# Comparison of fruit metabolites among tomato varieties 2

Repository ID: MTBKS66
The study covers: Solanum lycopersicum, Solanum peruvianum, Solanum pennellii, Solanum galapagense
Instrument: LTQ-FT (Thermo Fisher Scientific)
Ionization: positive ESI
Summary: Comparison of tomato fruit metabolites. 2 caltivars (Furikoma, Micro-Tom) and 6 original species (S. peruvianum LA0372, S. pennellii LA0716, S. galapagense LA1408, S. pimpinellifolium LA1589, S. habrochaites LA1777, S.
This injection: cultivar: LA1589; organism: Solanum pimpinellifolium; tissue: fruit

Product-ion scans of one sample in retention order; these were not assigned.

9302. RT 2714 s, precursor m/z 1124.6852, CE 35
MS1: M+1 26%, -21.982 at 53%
mz,intensity
863.4712,2
994.5334,4
995.6548,7
1037.6990,2
1038.6804,4
1065.6152,59
1066.6115,100
1067.5730,3
1096.6367,4
1105.7257,15
1106.6243,24

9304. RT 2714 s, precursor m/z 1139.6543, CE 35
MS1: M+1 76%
mz,intensity
1010.6484,4
1053.5581,4
1081.5380,100
1082.5393,3
1111.5620,3
1121.5698,40

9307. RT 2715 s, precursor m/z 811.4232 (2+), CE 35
mz,intensity
666.2160,11
679.9446,11
680.5567,45
722.9292,15
728.6662,3
736.9478,100
737.8714,6
788.4965,17
793.4872,8
802.5101,3
995.4495,4
1066.5073,5
1067.5475,3
1164.4790,7
1165.5610,16
1166.6472,4
1221.4542,3
1222.5336,6

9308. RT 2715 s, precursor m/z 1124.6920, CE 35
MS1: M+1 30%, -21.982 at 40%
mz,intensity
994.6025,3
995.5804,6
1038.7280,3
1065.6401,31
1066.6448,100
1067.5254,3
1096.5916,4
1105.7638,9
1106.6453,22

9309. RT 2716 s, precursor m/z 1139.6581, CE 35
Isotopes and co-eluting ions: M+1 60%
mz,intensity
1010.5769,4
1053.5430,3
1081.5503,100
1082.5569,4
1111.5940,2
1121.5786,43

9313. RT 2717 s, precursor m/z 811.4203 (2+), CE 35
mz,intensity
666.4854,12
680.2365,46
681.0101,13
722.9497,15
728.0381,6
736.8001,100
737.4241,29
788.5139,24
793.2775,4
793.9836,8
802.1992,4
995.4454,5
1065.5605,5
1066.5089,7
1164.4633,9
1165.5298,20
1166.5116,6
1222.5591,7

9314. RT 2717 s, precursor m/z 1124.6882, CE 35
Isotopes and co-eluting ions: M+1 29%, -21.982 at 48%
mz,intensity
864.4647,2
995.5609,6
1038.6099,4
1065.7267,21
1066.6077,100
1067.6433,3
1096.5912,5
1105.6857,3
1106.5874,27

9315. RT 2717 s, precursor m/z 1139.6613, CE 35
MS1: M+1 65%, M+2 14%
mz,intensity
1010.4542,4
1053.7070,3
1081.5809,100
1082.6211,4
1111.6693,3
1121.5933,37

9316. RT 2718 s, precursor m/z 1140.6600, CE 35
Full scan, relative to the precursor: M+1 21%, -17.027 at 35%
mz,intensity
1010.4666,3
1011.5308,5
1053.7229,3
1054.6720,3
1081.5616,87
1082.5763,100
1111.4915,3
1112.6086,4
1121.6261,32
1122.5844,42

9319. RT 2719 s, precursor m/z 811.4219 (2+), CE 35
mz,intensity
666.2826,11
680.2204,51
680.9471,13
722.7626,13
728.1656,5
736.3796,26
737.0663,100
788.3212,18
789.0724,7
793.2632,7
793.9548,8
802.0471,6
1065.4613,5
1066.5266,8
1164.4819,11
1165.5076,15
1166.5664,4
1222.5450,8

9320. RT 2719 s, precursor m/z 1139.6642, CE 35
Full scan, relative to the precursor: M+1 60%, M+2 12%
mz,intensity
1010.5945,5
1053.6040,3
1081.5713,100
1082.5781,3
1111.6135,3
1121.5974,41

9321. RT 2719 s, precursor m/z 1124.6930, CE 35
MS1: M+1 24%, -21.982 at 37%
mz,intensity
864.5251,2
994.6044,5
995.5348,7
1037.6161,2
1038.6504,4
1065.5901,60
1066.6046,100
1067.5538,2
1095.7150,3
1096.6023,3
1105.6311,14
1106.5991,25

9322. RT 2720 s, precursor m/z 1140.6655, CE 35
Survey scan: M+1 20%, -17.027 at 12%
mz,intensity
1010.5994,4
1011.5608,4
1054.6565,3
1081.6132,73
1082.6018,100
1112.6853,3
1121.6079,28
1122.5726,40

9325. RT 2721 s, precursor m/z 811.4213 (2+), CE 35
mz,intensity
666.4031,12
680.4094,50
722.8376,14
723.4496,5
728.0593,8
736.3381,11
736.9941,100
737.9885,4
788.3133,15
789.0620,9
793.1779,6
794.0662,9
1066.3552,8
1164.5753,10
1165.5316,16
1166.4707,5
1221.4775,4
1222.5538,6

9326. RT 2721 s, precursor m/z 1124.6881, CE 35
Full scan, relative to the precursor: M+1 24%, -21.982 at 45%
mz,intensity
863.5459,3
864.6287,2
994.5686,8
995.5881,7
1037.6221,3
1038.5801,4
1065.6835,93
1066.6323,100
1067.5861,2
1095.5958,4
1096.6500,4
1105.6616,21
1106.6683,26

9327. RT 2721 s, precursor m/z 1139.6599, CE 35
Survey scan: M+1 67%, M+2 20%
mz,intensity
1010.4746,4
1053.6206,2
1081.5935,100
1082.6245,3
1111.5825,3
1121.5779,38

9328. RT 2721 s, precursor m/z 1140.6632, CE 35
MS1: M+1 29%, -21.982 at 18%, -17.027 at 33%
mz,intensity
1010.5564,3
1011.5552,3
1054.6392,3
1081.5977,73
1082.5922,100
1112.5574,3
1121.6239,28
1122.5651,39

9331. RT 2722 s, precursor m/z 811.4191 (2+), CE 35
mz,intensity
666.2621,11
667.1235,4
680.3897,50
722.8088,11
728.2236,4
736.3492,9
737.0434,100
788.5397,17
793.2855,4
794.0594,5
994.5156,3
995.5002,3
1065.5028,3
1066.5232,5
1164.6787,6
1165.5603,14
1166.5276,5
1222.6145,7

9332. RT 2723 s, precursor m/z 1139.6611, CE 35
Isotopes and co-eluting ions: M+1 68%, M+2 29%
mz,intensity
1010.5681,4
1053.4900,3
1081.5798,100
1082.6455,4
1111.5531,3
1121.5840,40

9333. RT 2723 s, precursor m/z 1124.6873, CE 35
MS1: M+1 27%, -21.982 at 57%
mz,intensity
994.8152,3
995.6108,7
1038.6265,4
1065.7480,37
1066.6390,100
1067.7192,3
1096.6155,4
1105.6689,6
1106.6180,27

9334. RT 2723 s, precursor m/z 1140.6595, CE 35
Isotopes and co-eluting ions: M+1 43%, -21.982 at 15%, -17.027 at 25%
mz,intensity
1010.4558,4
1011.5226,5
1053.6743,3
1054.6851,3
1081.5691,100
1082.5796,97
1111.5776,3
1112.5525,3
1121.5868,38
1122.5681,39

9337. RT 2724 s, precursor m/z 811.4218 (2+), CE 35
mz,intensity
666.1657,12
667.0246,4
680.2433,42
680.9386,11
722.8008,10
723.4431,4
728.0765,5
736.9460,100
737.9725,4
788.5259,16
793.6160,7
995.4063,3
1065.5166,4
1066.5503,6
1164.6222,9
1165.5476,16
1166.5259,4
1222.6447,6

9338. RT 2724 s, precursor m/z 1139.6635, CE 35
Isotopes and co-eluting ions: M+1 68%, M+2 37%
mz,intensity
1010.5089,5
1053.5615,4
1081.5347,100
1082.4846,3
1111.5146,3
1121.6097,37

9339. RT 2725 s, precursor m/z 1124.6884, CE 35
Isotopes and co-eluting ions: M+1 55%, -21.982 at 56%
mz,intensity
864.4761,2
994.7849,3
995.6952,6
1038.6055,5
1065.6619,28
1066.5935,100
1067.6145,3
1096.3953,5
1105.7070,5
1106.6389,27

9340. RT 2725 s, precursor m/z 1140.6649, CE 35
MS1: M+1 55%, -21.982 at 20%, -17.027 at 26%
mz,intensity
1011.6193,4
1054.5668,3
1081.7432,35
1082.6572,100
1112.5646,3
1121.7979,14
1122.6295,44

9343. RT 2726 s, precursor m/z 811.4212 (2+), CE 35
mz,intensity
666.2653,10
679.9734,14
680.6203,39
722.9482,15
727.8054,4
728.6160,3
736.9015,100
737.9467,5
788.5313,19
793.6116,10
995.3931,3
1065.4219,4
1066.4531,5
1164.4827,6
1165.5325,17
1166.4597,5
1221.6785,4
1222.5126,6

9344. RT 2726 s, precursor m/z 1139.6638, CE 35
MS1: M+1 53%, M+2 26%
mz,intensity
1010.5669,4
1053.5067,3
1081.5630,100
1082.6378,3
1111.5944,3
1121.5697,38

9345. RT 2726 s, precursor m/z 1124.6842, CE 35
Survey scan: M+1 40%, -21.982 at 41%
mz,intensity
864.5101,2
995.6212,6
1038.5715,3
1066.5236,100
1067.5800,3
1096.5081,4
1106.5648,26

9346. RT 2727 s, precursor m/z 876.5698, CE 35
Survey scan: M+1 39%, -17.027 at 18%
mz,intensity
277.1323,22
327.6539,18
341.3941,37
453.4124,21
462.6774,20
515.2246,18
519.4045,26
527.4320,23
554.0543,100
560.5121,24
609.1760,23
627.4985,16
635.3973,22
777.2662,18
810.7524,24
840.1733,16
858.4300,72
866.9709,16

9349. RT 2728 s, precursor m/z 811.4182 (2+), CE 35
mz,intensity
665.9344,4
666.6225,8
680.2836,36
680.9564,13
723.0567,12
736.9318,100
737.8954,4
788.5136,15
793.2026,3
794.0278,7
995.3867,2
1065.4867,3
1066.4913,5
1164.4529,6
1165.4812,12
1166.4548,3
1221.6115,3
1222.4846,3
